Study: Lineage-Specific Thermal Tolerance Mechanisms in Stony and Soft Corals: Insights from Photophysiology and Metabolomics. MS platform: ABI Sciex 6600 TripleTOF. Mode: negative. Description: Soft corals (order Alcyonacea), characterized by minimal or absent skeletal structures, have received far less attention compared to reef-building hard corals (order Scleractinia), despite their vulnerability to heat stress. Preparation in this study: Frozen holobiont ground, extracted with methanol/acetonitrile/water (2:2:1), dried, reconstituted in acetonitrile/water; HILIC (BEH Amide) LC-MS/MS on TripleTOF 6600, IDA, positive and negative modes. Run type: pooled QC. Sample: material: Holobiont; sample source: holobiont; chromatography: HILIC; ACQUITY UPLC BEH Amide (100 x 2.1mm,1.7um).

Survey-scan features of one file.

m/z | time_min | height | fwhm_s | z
83.025 | 0.13 | 2.4e7 | 6 | -
126.970 | 0.14 | 2.8e7 | 8 | -
92.025 | 0.14 | 2.3e7 | 6 | -
126.970 | 0.21 | 2.7e7 | 6 | -
85.004 | 0.22 | 1.1e8 | 8 | -
103.015 | 0.27 | 1.7e7 | 9 | -
116.929 | 0.28 | 3.1e7 | 15 | -
92.025 | 0.28 | 2.5e7 | 8 | -
83.025 | 0.28 | 2.4e7 | 8 | -
85.004 | 0.30 | 1.1e8 | 4 | -
332.347 | 0.32 | 8.1e8 | 3 | 3
331.681 | 0.32 | 7.3e8 | 3 | 3
333.012 | 0.32 | 5.0e8 | 3 | 3
331.016 | 0.32 | 3.0e8 | 3 | 3
333.678 | 0.32 | 2.0e8 | 3 | 1
413.893 | 0.32 | 1.3e8 | 3 | -
459.046 | 0.32 | 1.2e8 | 3 | 2
412.895 | 0.32 | 9.0e7 | 3 | -
415.890 | 0.32 | 7.8e7 | 3 | 1
480.037 | 0.32 | 6.9e7 | 3 | 2
334.012 | 0.32 | 5.9e7 | 3 | 3
481.035 | 0.32 | 5.8e7 | 3 | 2
510.015 | 0.32 | 5.1e7 | 3 | 2
509.017 | 0.32 | 4.6e7 | 3 | 2
479.039 | 0.32 | 3.7e7 | 3 | 2
456.072 | 0.32 | 3.7e7 | 3 | 2
511.013 | 0.32 | 3.4e7 | 3 | 1
803.166 | 0.32 | 3.3e7 | 3 | 1
461.042 | 0.32 | 3.1e7 | 3 | -
482.034 | 0.32 | 3.0e7 | 3 | 2
457.071 | 0.32 | 2.8e7 | 3 | -
411.896 | 0.32 | 2.8e7 | 3 | -
518.002 | 0.32 | 2.8e7 | 3 | -
801.169 | 0.32 | 2.8e7 | 3 | -
414.394 | 0.32 | 2.7e7 | 3 | -
455.072 | 0.32 | 2.3e7 | 3 | -
519.001 | 0.32 | 2.1e7 | 3 | -
396.141 | 0.32 | 2.0e7 | 2 | -
391.080 | 0.32 | 2.0e7 | 3 | -
456.040 | 0.32 | 1.9e7 | 3 | -
413.397 | 0.32 | 1.9e7 | 3 | -
395.904 | 0.32 | 1.8e7 | 3 | -
748.836 | 0.32 | 1.8e7 | 3 | -
845.148 | 0.32 | 1.7e7 | 3 | 1
750.833 | 0.32 | 1.7e7 | 3 | -
425.081 | 0.32 | 1.5e7 | 3 | -
440.058 | 0.33 | 1.1e9 | 3 | 2
441.057 | 0.33 | 1.0e9 | 3 | 2
439.060 | 0.33 | 5.8e8 | 3 | 2
442.055 | 0.33 | 4.8e8 | 3 | 2
114.926 | 0.33 | 4.7e8 | 3 | -
354.315 | 0.33 | 2.0e8 | 3 | 3
765.191 | 0.33 | 1.9e8 | 4 | 1
354.981 | 0.33 | 1.6e8 | 3 | 3
116.923 | 0.33 | 1.5e8 | 3 | -
414.891 | 0.33 | 1.3e8 | 3 | 2
458.048 | 0.33 | 1.2e8 | 3 | 2
353.650 | 0.33 | 1.2e8 | 3 | 3
763.193 | 0.33 | 1.1e8 | 4 | 1
355.647 | 0.33 | 9.2e7 | 3 | 3
460.044 | 0.33 | 8.3e7 | 3 | 2
422.069 | 0.33 | 6.4e7 | 3 | 2
282.070 | 0.33 | 6.0e7 | 3 | 2
421.072 | 0.33 | 4.9e7 | 3 | 2
352.984 | 0.33 | 4.9e7 | 3 | 3
769.188 | 0.33 | 4.6e7 | 3 | 1
423.069 | 0.33 | 4.5e7 | 3 | 2
319.689 | 0.33 | 4.3e7 | 3 | 3
283.068 | 0.33 | 4.1e7 | 3 | -
457.048 | 0.33 | 4.0e7 | 3 | 2
342.996 | 0.33 | 3.9e7 | 3 | 3
491.999 | 0.33 | 3.7e7 | 3 | 2
342.330 | 0.33 | 3.6e7 | 3 | 3
492.997 | 0.33 | 3.5e7 | 3 | 2
491.000 | 0.33 | 3.3e7 | 3 | 2
320.354 | 0.33 | 3.2e7 | 4 | 3
319.024 | 0.33 | 2.3e7 | 3 | 3
508.018 | 0.33 | 2.2e7 | 3 | 2
493.996 | 0.33 | 2.0e7 | 2 | 1
322.370 | 0.33 | 1.9e7 | 3 | -
517.003 | 0.33 | 1.8e7 | 3 | 2
309.706 | 0.33 | 1.7e7 | 3 | 3
395.144 | 0.33 | 1.7e7 | 3 | 2
424.087 | 0.33 | 1.6e7 | 4 | -
332.062 | 0.33 | 1.6e7 | 2 | -
713.528 | 0.33 | 1.5e7 | 3 | -
727.220 | 0.33 | 1.5e7 | 3 | -
333.645 | 0.34 | 4.2e7 | 3 | -
443.005 | 0.34 | 2.9e7 | 3 | 2
343.661 | 0.34 | 2.7e7 | 3 | 3
254.109 | 0.34 | 2.5e7 | 2 | -
334.311 | 0.34 | 2.4e7 | 3 | -
309.041 | 0.34 | 2.1e7 | 4 | 3
247.101 | 0.34 | 1.8e7 | 2 | -
332.648 | 0.34 | 1.5e7 | 3 | -
235.072 | 0.35 | 1.2e9 | 3 | 1
293.078 | 0.35 | 3.4e8 | 3 | 1
476.982 | 0.35 | 1.5e8 | 3 | -
731.244 | 0.35 | 1.0e8 | 3 | 1
478.979 | 0.35 | 9.8e7 | 3 | -
474.985 | 0.35 | 8.8e7 | 3 | -
221.057 | 0.35 | 7.8e7 | 3 | -
260.068 | 0.35 | 6.7e7 | 2 | -
510.943 | 0.35 | 5.4e7 | 3 | -
512.940 | 0.35 | 4.5e7 | 3 | -
691.253 | 0.35 | 3.8e7 | 3 | 1
695.265 | 0.35 | 3.5e7 | 3 | -
263.067 | 0.35 | 3.3e7 | 3 | -
480.975 | 0.35 | 3.2e7 | 3 | -
735.237 | 0.35 | 2.5e7 | 3 | -
508.946 | 0.35 | 2.4e7 | 3 | -
279.062 | 0.35 | 2.3e7 | 3 | -
514.937 | 0.35 | 2.0e7 | 3 | -
379.115 | 0.35 | 1.8e7 | 3 | -
697.265 | 0.35 | 1.8e7 | 3 | -
223.036 | 0.36 | 5.2e8 | 3 | 1
148.953 | 0.36 | 4.6e8 | 3 | -
215.056 | 0.36 | 1.7e8 | 3 | 1
274.983 | 0.36 | 1.3e8 | 3 | 2
137.036 | 0.36 | 1.0e8 | 3 | -
273.984 | 0.36 | 9.9e7 | 3 | 2
269.078 | 0.36 | 9.5e7 | 3 | -
275.981 | 0.36 | 7.9e7 | 3 | -
216.034 | 0.36 | 5.0e7 | 3 | -
486.152 | 0.36 | 4.5e7 | 3 | 1
340.104 | 0.36 | 3.8e7 | 3 | -
179.046 | 0.36 | 3.6e7 | 3 | -
320.078 | 0.36 | 3.6e7 | 3 | -
126.971 | 0.36 | 3.3e7 | 4 | -
363.120 | 0.36 | 2.6e7 | 3 | -
209.021 | 0.36 | 2.3e7 | 3 | -
150.948 | 0.36 | 2.3e7 | 2 | -
276.979 | 0.36 | 1.9e7 | 3 | -
611.200 | 0.36 | 1.8e7 | 3 | -
195.020 | 0.36 | 1.7e7 | 3 | -
445.126 | 0.36 | 1.7e7 | 5 | -
452.120 | 0.36 | 1.6e7 | 3 | -
238.072 | 0.36 | 1.5e7 | 3 | -
212.057 | 0.38 | 2.7e8 | 3 | 1
471.015 | 0.38 | 9.0e7 | 3 | 1
469.018 | 0.38 | 7.6e7 | 3 | 1
201.041 | 0.38 | 7.3e7 | 3 | -
308.089 | 0.38 | 4.7e7 | 3 | -
156.067 | 0.38 | 4.2e7 | 3 | -
261.080 | 0.38 | 3.5e7 | 3 | 2
218.046 | 0.38 | 3.5e7 | 3 | -
158.912 | 0.38 | 3.3e7 | 2 | -
294.073 | 0.38 | 3.1e7 | 3 | -
160.912 | 0.38 | 2.8e7 | 2 | -
298.093 | 0.38 | 2.8e7 | 3 | -
198.041 | 0.38 | 2.8e7 | 3 | -
248.056 | 0.38 | 2.7e7 | 3 | -
252.052 | 0.38 | 2.5e7 | 3 | -
326.088 | 0.38 | 2.1e7 | 3 | -
203.046 | 0.38 | 2.1e7 | 2 | -
237.088 | 0.38 | 2.0e7 | 3 | -
167.035 | 0.38 | 1.9e7 | 3 | -
151.051 | 0.38 | 1.7e7 | 3 | -
421.227 | 0.39 | 8.1e8 | 2 | 1
140.035 | 0.39 | 3.7e8 | 3 | 1
394.126 | 0.39 | 3.0e8 | 3 | 1
170.046 | 0.39 | 2.4e8 | 4 | 1
124.004 | 0.39 | 8.7e7 | 5 | -
232.073 | 0.39 | 7.2e7 | 6 | 1
126.020 | 0.39 | 6.5e7 | 3 | -
391.115 | 0.39 | 6.1e7 | 3 | -
434.121 | 0.39 | 5.4e7 | 3 | 1
339.120 | 0.39 | 3.8e7 | 3 | -
380.110 | 0.39 | 3.5e7 | 3 | -
112.004 | 0.39 | 2.6e7 | 3 | -
349.104 | 0.39 | 2.5e7 | 3 | 1
284.077 | 0.39 | 2.5e7 | 4 | -
238.036 | 0.39 | 2.2e7 | 4 | -
455.157 | 0.39 | 2.1e7 | 2 | 1
113.044 | 0.39 | 1.6e7 | 3 | -
142.051 | 0.39 | 1.6e7 | 3 | -
209.057 | 0.40 | 2.3e9 | 5 | 1
265.148 | 0.40 | 8.0e8 | 3 | 1
292.171 | 0.40 | 2.7e8 | 3 | 2
293.179 | 0.40 | 2.5e8 | 3 | 1
180.030 | 0.40 | 2.3e8 | 4 | -
477.305 | 0.40 | 2.1e8 | 3 | 1
278.156 | 0.40 | 1.4e8 | 3 | 2
226.072 | 0.40 | 1.1e8 | 3 | 1
465.305 | 0.40 | 5.2e7 | 2 | 1
491.320 | 0.40 | 4.4e7 | 2 | -
479.321 | 0.40 | 2.7e7 | 2 | -
253.083 | 0.40 | 2.1e7 | 3 | -
282.968 | 0.40 | 1.8e7 | 3 | -
136.004 | 0.40 | 1.7e7 | 5 | -
309.174 | 0.40 | 1.6e7 | 2 | -
210.054 | 0.40 | 1.5e7 | 5 | -
189.067 | 0.41 | 4.0e8 | 3 | 1
233.057 | 0.41 | 1.6e8 | 4 | 1
234.077 | 0.41 | 1.6e8 | 4 | -
195.041 | 0.41 | 1.3e8 | 5 | 1
184.062 | 0.41 | 1.1e8 | 3 | -
182.046 | 0.41 | 5.2e7 | 4 | 1
505.393 | 0.41 | 4.0e7 | 3 | 1
477.362 | 0.41 | 3.3e7 | 4 | 1
